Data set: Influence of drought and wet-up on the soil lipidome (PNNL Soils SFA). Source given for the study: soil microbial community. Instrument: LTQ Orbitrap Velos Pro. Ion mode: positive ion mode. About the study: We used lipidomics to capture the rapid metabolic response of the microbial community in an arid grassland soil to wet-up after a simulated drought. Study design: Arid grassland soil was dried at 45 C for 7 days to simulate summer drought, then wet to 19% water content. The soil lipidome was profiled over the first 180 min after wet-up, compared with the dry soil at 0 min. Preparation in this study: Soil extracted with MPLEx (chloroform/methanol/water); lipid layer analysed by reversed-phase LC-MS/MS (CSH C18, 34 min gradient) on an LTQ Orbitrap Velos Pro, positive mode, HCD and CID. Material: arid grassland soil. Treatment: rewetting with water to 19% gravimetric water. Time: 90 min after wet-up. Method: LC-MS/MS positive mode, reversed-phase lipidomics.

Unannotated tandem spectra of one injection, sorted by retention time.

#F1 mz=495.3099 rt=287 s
strong (above 15% of base peak)	477.3055
weak (below 15%)	341.1807 343.1880 393.2310 396.3310 411.2731 427.2846 439.2228 449.3150 459.3171 467.2960

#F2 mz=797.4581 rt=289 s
strong (above 15% of base peak)	421.2739 779.5048
weak (below 15%)	671.4194 677.5045 695.3558 703.4415 709.4608 711.5229 721.4183 728.5685 729.4412 737.5176 739.5025 753.5955 761.5186 765.5620 769.4792 780.6099

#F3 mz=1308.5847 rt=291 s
strong (above 15% of base peak)	326.9645 345.0850 413.2233 431.1722 498.5583 499.2675 517.2028 585.0995 603.3432 671.1589 689.3322 757.2504 775.5624 843.2495 929.4800 1290.8345
weak (below 15%)	774.8771 1014.8784

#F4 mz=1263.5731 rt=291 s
strong (above 15% of base peak)	1194.7114 1219.8669 1227.6720 1231.9015 1245.0302 1245.7229 1246.6691
weak (below 15%)	511.3138 548.4255 597.3415 853.9612 906.9297 963.4476 1053.2770 1171.6437 1175.6976 1202.9858 1255.1724

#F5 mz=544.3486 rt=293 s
strong (above 15% of base peak)	445.2594 499.3314 516.3478 526.3629
weak (below 15%)	298.1589 346.2005 397.2857 417.3159 455.2478 473.2804

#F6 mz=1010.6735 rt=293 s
strong (above 15% of base peak)	609.4194 627.4363 992.7140
weak (below 15%)	558.4189 641.5334 645.4939 879.6850 993.6346

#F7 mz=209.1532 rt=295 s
strong (above 15% of base peak)	109.1415 163.0368 191.2076
weak (below 15%)	123.0741 127.0749 137.0974 139.0723 149.0969 153.0653 159.1248 167.1293 173.1747 181.1732 192.1842

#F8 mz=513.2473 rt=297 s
strong (above 15% of base peak)	331.1115 335.1747 349.1263 495.2557
weak (below 15%)	147.0334 153.0367 171.0344 299.1515 313.1334 317.2085 477.2805

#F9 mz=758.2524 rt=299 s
strong (above 15% of base peak)	515.0579 600.1473
weak (below 15%)	532.0851 628.1419 713.2311

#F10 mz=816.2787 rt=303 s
strong (above 15% of base peak)	291.0486 309.0610 399.1218 426.9528 563.1598 681.0763 798.5463
weak (below 15%)	381.1125 517.0959 545.1792 562.3478 653.1410 703.5546 788.6227

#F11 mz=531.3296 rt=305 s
strong (above 15% of base peak)	461.2975 479.3260 495.2832 497.3288 513.3069
weak (below 15%)	249.0532 335.2404 367.2005 385.3433 411.2793 429.2829 439.2935 447.2072 457.3155 463.2711 469.4184 477.3039 512.5233

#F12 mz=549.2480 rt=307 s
strong (above 15% of base peak)	549.2485
weak (below 15%)	521.1227 521.2549

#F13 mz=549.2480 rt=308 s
strong (above 15% of base peak)	531.3878 549.2460
weak (below 15%)	436.3330 447.2643 461.3619 463.3971 479.3823 481.3005 489.3252 491.2979 493.3107 495.4228 512.4503 513.3530 521.3085 522.3917 530.4268 532.3931

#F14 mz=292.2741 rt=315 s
strong (above 15% of base peak)	122.0297 243.1887 273.2281
weak (below 15%)	123.0195 242.1325 244.2043

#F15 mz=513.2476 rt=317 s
strong (above 15% of base peak)	335.1813 349.1308 477.3539 495.2803
weak (below 15%)	147.0265 153.0597 171.0421 299.1507 317.1663 331.1447 442.2878 445.2771 485.3477 494.5988

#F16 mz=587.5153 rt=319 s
strong (above 15% of base peak)	272.2329 290.2353 298.2435 316.2480 342.2896 419.3711 568.6306 569.4140 570.4543
weak (below 15%)	242.2347 282.2380 297.2506 299.2438 418.3148 519.3724 529.3747 543.5991 551.4156

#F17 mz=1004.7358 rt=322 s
strong (above 15% of base peak)	290.2184 891.5577 972.6746 973.7012 976.7026 986.6862 987.6920
weak (below 15%)	661.5139 662.5397 705.4106 707.4429 744.6083 892.6719 959.4576 960.6628 968.6435 969.6348 977.7654

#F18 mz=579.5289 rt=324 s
strong (above 15% of base peak)	290.2608 291.2270 511.3041 543.3697 561.3613 562.3342
weak (below 15%)	292.2228 477.2635 493.3055 495.3375 519.3840 521.3212 523.2938 533.3700 535.3147 544.3541 547.2560 560.7413

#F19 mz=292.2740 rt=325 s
strong (above 15% of base peak)	122.0586 243.2154 273.2277
weak (below 15%)	118.0526 123.1356 242.1865 244.2710

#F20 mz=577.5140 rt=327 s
strong (above 15% of base peak)	288.2523 290.2685 542.2526
weak (below 15%)	147.0439 242.2461 289.2568 309.1836 401.1933 521.2522 524.2372

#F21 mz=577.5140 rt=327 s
strong (above 15% of base peak)	290.1937 559.3246
weak (below 15%)	288.2782 541.3943 542.2743 560.2715

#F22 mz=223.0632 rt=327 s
strong (above 15% of base peak)	167.0338 207.0323 223.0639
weak (below 15%)	209.0114

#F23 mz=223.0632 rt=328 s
strong (above 15% of base peak)	206.9949
weak (below 15%)	167.0126 205.2440 208.9126

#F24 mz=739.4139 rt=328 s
strong (above 15% of base peak)	493.2586 592.3629 640.3832 694.3831 711.4161 721.4296
weak (below 15%)	394.2124 448.3184 465.3148 547.3196 595.3433 612.3246 620.3878 668.3888 671.3950 683.3914 703.4669 720.7185

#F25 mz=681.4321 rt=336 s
strong (above 15% of base peak)	421.2978 534.3670 653.4369 663.4576
weak (below 15%)	308.1723 322.2302 393.3192 535.0482 568.4088

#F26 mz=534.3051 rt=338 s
strong (above 15% of base peak)	290.2113 369.1719 421.2588 506.2835 516.3317 517.2730
weak (below 15%)	163.0784 171.0276 189.0378 206.9777 229.0879 460.3531 466.2831 478.3284 488.2532 498.3616 499.2752 515.3084

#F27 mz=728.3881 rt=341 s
strong (above 15% of base peak)	340.2631 346.1241 383.2460 389.1110 411.3433 439.3452 459.1814 465.2613 488.2498 536.3663 558.2618 601.3486 629.3367 657.3558 683.3347 700.3945 709.6566 710.4415

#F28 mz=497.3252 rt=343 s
strong (above 15% of base peak)	109.1009 123.1167 133.1010 135.1167 147.0802 287.1271 299.1276 343.1897 355.1900 377.2461 395.2576 405.2426 411.2520 413.2677 423.2521 461.3049 479.3156 497.3290

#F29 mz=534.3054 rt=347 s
strong (above 15% of base peak)	189.0132 207.0163 290.2085 369.1274 421.2805 515.5119 516.3586 517.2570
weak (below 15%)	163.0788 171.0446 229.0450 334.1525 466.2632 474.3737 478.3478 498.3679 499.2664 506.2657

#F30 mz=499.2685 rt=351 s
strong (above 15% of base peak)	133.0549 335.1809 481.3085
weak (below 15%)	147.0278 153.1065 171.0390 299.1962 317.1125 365.1717 411.3028 413.2404 431.2489 443.1896 453.3590 463.3312 482.3627

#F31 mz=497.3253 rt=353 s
strong (above 15% of base peak)	109.1009 133.1010 135.1166 147.0803 239.0913 289.1431 307.1532 327.1953 339.1945 343.1900 355.1905 395.2576 405.2420 411.2524 423.2529 461.3052 479.3157 497.3284

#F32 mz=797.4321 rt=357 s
strong (above 15% of base peak)	535.3647 630.3568 753.4705 779.4574 797.4341
weak (below 15%)	274.1082 384.1917 424.2214 518.3149 536.3214 553.4279 600.3587 646.3284 665.3703 686.4029 751.4474 761.5582 780.4559

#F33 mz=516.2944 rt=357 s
strong (above 15% of base peak)	147.0803 290.2685
weak (below 15%)	109.1007 133.1005 148.0838 153.0915 163.0752 164.0784 165.0906 183.1006 242.2478 271.1516 272.2531 274.2731 308.1524 332.9334 480.3269 498.3698

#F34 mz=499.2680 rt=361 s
strong (above 15% of base peak)	335.1554 481.2898
weak (below 15%)	133.0281 147.0267 153.0365 171.0862 299.1185 317.1116 431.2501 453.2973 463.3547

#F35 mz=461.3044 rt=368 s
strong (above 15% of base peak)	351.2068 377.2076 405.2398 419.2805 433.3258 443.3066
weak (below 15%)	307.2491 325.1204 335.2054 337.1415 339.2137 353.1266 359.2049 365.2609 379.2460 391.2259 393.2116 425.2954

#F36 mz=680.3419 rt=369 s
strong (above 15% of base peak)	309.0834 379.0502 407.0852 449.1880 467.1402 477.2287 495.1136 505.2860 523.1829 565.1856 593.2091 662.4725
weak (below 15%)	291.1688 591.7833 612.3812 644.4929 661.5438 663.4186

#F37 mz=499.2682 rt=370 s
strong (above 15% of base peak)	335.1839 481.2678
weak (below 15%)	147.0203 153.0412 171.0407 299.1255 317.1303 431.3163 463.3073

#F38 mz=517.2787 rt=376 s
strong (above 15% of base peak)	461.3152 481.3214 499.2785
weak (below 15%)	353.1390 377.3014 415.2569 429.2102 431.3268 433.3120 447.3658 449.2608 459.2436 463.3181 500.3336

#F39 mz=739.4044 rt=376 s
strong (above 15% of base peak)	209.0804 221.0804 277.1425 289.1429 293.1375 305.1377 343.1894 345.2030 361.2000 599.2845 678.3699 683.3408 739.3986
weak (below 15%)	223.0963 251.0915 275.1284 581.2734 679.3763

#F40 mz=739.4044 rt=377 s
strong (above 15% of base peak)	361.1867 599.3464 671.4017 683.3467 720.6118 721.4373
weak (below 15%)	305.1323 637.4563 653.4100 655.4165 664.5745 665.4106 669.5696 670.7582 677.3867 681.3940 703.4445 722.2736

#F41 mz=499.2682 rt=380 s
strong (above 15% of base peak)	147.0266 153.0298 299.0869 317.1241 335.1285 481.2402
weak (below 15%)	123.0100 171.0681

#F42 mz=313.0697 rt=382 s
strong (above 15% of base peak)	193.1137 257.1051 281.2764 285.1770 294.1711 295.1661
weak (below 15%)	185.0829 199.1294 225.1190 233.1028 239.1281 243.2419 253.2037 267.2299 271.2381 276.2751 277.2287 296.2642

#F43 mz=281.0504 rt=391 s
strong (above 15% of base peak)	245.1577 246.2348 263.1352 264.1574
weak (below 15%)	135.0647 165.0854 225.0205 262.2547

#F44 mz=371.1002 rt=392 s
strong (above 15% of base peak)	266.9987 281.0503 285.0090 355.0694
weak (below 15%)	149.0448 179.0334 233.0806 251.0915 268.9769 299.0628 315.1217 315.1581 339.0383 353.1760 353.2401

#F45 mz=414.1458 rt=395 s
strong (above 15% of base peak)	357.2648 358.1326 395.2315 396.2466
weak (below 15%)	289.1662 290.0762 329.2558 330.2836 339.2950 343.1898 344.2100 345.2025 346.1475 367.3524 369.3187 370.3217 386.2662 397.2174

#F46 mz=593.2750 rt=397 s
strong (above 15% of base peak)	525.3394 533.3678 557.3371 574.5055 575.4111 576.4051
weak (below 15%)	401.3333 457.3604 465.3360 469.2686 491.3054 507.3347 509.3475 534.5350 535.4797 537.3846 539.4536 549.4822

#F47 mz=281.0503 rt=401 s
strong (above 15% of base peak)	245.1652 246.2551 263.1718 264.1705
weak (below 15%)	165.2108 179.2142 225.1145 262.3158

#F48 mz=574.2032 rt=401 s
strong (above 15% of base peak)	501.2814 515.3468 516.3456 555.3734 556.3572
weak (below 15%)	291.2224 369.1836 447.2770 502.2865 505.3026 514.4284 517.3085 518.3315 529.3279 537.4402 538.4798 546.2360 557.3276

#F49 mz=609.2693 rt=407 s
strong (above 15% of base peak)	541.3279 590.4413 591.4257
weak (below 15%)	473.3698 485.3643 507.4151 521.2304 525.3326 537.3710 540.4020 549.3643 550.3806 551.4197 553.3099 565.4751 572.6262 573.4322 592.3694

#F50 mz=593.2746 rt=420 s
strong (above 15% of base peak)	533.2954 534.3165 575.4047
weak (below 15%)	507.3342 524.4213 525.3348 535.3741 537.3123 547.3882 557.4020 565.3914 574.4367 576.4974

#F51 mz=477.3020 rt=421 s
strong (above 15% of base peak)	420.2453 421.2105 459.2932
weak (below 15%)	364.2475 365.1748 393.2029 419.3130 441.3719 458.4330

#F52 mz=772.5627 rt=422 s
strong (above 15% of base peak)	298.2462 475.2832 754.4899
weak (below 15%)	263.2015 280.2558 281.2717 419.2945 704.4201 714.4647 736.5671 737.5691 755.5608

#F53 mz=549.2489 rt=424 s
strong (above 15% of base peak)	481.3161 503.2593 521.2875 530.4125 531.3703
weak (below 15%)	346.2352 413.3134 423.2811 425.2021 461.4250 463.2918 479.4453 493.3697 504.2716 513.4416 522.2672 532.4670

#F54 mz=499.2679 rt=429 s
strong (above 15% of base peak)	335.1801 481.3040
weak (below 15%)	147.0524 153.0345 171.0874 299.1396 317.1927 431.2867 463.3099

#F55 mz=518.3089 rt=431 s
strong (above 15% of base peak)	102.9404 106.9566 117.9446 121.1004 147.0799 148.0830 274.2745 310.8508 340.8860 500.2912 514.7943

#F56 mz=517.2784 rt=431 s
strong (above 15% of base peak)	133.1006 147.0801 393.2234 431.2420 443.2361 499.2981 517.2777
weak (below 15%)	129.0097 289.1456 293.1408 355.1948 359.1939 373.2014 387.1708 397.2012 405.1845 461.2416 473.2521

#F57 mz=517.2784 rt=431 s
strong (above 15% of base peak)	353.1520 499.2877
weak (below 15%)	335.1984 391.2128 393.2456 397.2155 411.1492 415.3167 429.2527 431.3333 433.2745 443.3029 447.2021 449.2454 461.2228 481.2633 500.3865

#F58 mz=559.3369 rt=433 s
strong (above 15% of base peak)	523.4438 540.4166 541.3932
weak (below 15%)	242.2956 274.3059 290.3559 355.2575 439.1738 473.3072 474.3213 489.3259 491.3947 500.7812 501.5173 503.3348 505.4258 515.4847 542.4664

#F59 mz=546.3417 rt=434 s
strong (above 15% of base peak)	353.2130 483.3047 501.3150 529.3937
weak (below 15%)	189.1027 335.2089 337.2357 500.4377 527.4018 528.4050

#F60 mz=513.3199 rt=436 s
strong (above 15% of base peak)	445.2783 459.3115 477.3141 495.3407
weak (below 15%)	309.1219 327.2000 377.1914 411.2913 425.2595 427.2751 429.3458 439.3003 441.2816 455.2985 457.1870 469.3358 494.6898 496.3488

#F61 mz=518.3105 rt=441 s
strong (above 15% of base peak)	483.3494 500.4126 501.2894
weak (below 15%)	353.2975 450.2650 462.3060 482.3686 499.2867

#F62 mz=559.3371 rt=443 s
strong (above 15% of base peak)	491.3158 540.5016 541.3941
weak (below 15%)	242.1931 272.3250 274.2583 290.2678 313.2046 435.3221 457.3665 473.3571 475.3067 501.3069 503.2936 513.4566 523.4092 531.3394 542.4663

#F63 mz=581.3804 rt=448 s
strong (above 15% of base peak)	441.3120 495.3426 513.3522 563.4160
weak (below 15%)	373.1795 377.2252 389.2216 411.3042 427.2885 445.2819 457.3235 479.3734 497.3638 511.3865 512.5148 525.3232 545.3461 562.6507

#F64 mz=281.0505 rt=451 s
strong (above 15% of base peak)	245.1624 263.1798 264.2925
weak (below 15%)	109.1377 171.0818 207.1553 225.0375 246.2307 253.1678

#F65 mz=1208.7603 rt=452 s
strong (above 15% of base peak)	663.4984 679.5154 1063.6609 1190.7844 1191.7913 1208.7632
weak (below 15%)	865.4608 1002.8122 1003.6141 1038.9205 1072.2856 1131.8842 1140.8330 1152.6107 1162.6342 1165.0378 1172.7596 1176.8914

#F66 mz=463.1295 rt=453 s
strong (above 15% of base peak)	445.2768
weak (below 15%)	327.1137 337.1452 339.2053 353.2083 361.2553 375.1690 377.1641 379.2673 393.1974 395.2657 407.2762 417.2370 421.3530 427.2647 435.2894 444.3413 446.3212

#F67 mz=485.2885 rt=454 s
strong (above 15% of base peak)	133.0317 169.0121 333.1409 351.1439
weak (below 15%)	123.1043 139.0058 146.9986 151.0756 153.0194 187.1276 243.0912 279.0860 285.0672 303.1411 315.1034 335.1602 467.2883

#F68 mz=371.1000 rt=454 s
strong (above 15% of base peak)	266.9985 285.0089 355.0692
weak (below 15%)	149.0444 247.0955 268.9775 281.0504 299.0620 315.1584 339.0382

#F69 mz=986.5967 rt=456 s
strong (above 15% of base peak)	918.5737 950.6761 967.6940 968.6124 969.5186
weak (below 15%)	485.3798 497.2008 862.6361 908.3892 910.7415 915.6980 917.5080 928.4108 932.5296 942.5010 951.7883 954.6741 970.4234

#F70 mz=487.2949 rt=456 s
strong (above 15% of base peak)	133.0500 134.0620 135.1211 169.0378 335.2306 352.1442 353.1759 468.3814 469.3215
weak (below 15%)	147.0321 148.0260 153.0506 170.0569 171.0432 334.1827 336.2152 337.1581 351.2163

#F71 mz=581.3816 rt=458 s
strong (above 15% of base peak)	441.2759 513.3011 563.3984
weak (below 15%)	373.2227 377.2243 389.2886 411.2864 427.3133 445.2198 457.3089 479.3545 495.3835 497.4039 511.3898 525.3625 545.3948 562.4358 565.0997

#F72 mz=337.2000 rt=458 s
strong (above 15% of base peak)	133.0578 149.0424 171.0334 189.0455 319.2364
weak (below 15%)	99.0632 153.0436 217.1617 255.2371 301.3099

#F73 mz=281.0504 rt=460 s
strong (above 15% of base peak)	245.2415 246.2671 263.1373 264.1270
weak (below 15%)	161.0881 163.0857 175.1160 185.0908 193.2477 195.1013 199.2076 207.1219 211.2115 224.9435 235.1405 239.0496 248.9695 253.1863

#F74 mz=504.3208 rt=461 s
strong (above 15% of base peak)	430.3411 454.3797 486.3813 487.2901
weak (below 15%)	274.2607 290.3044 356.1676 416.1710 434.2758 436.2925 445.3600 469.5268 472.4723 488.1487
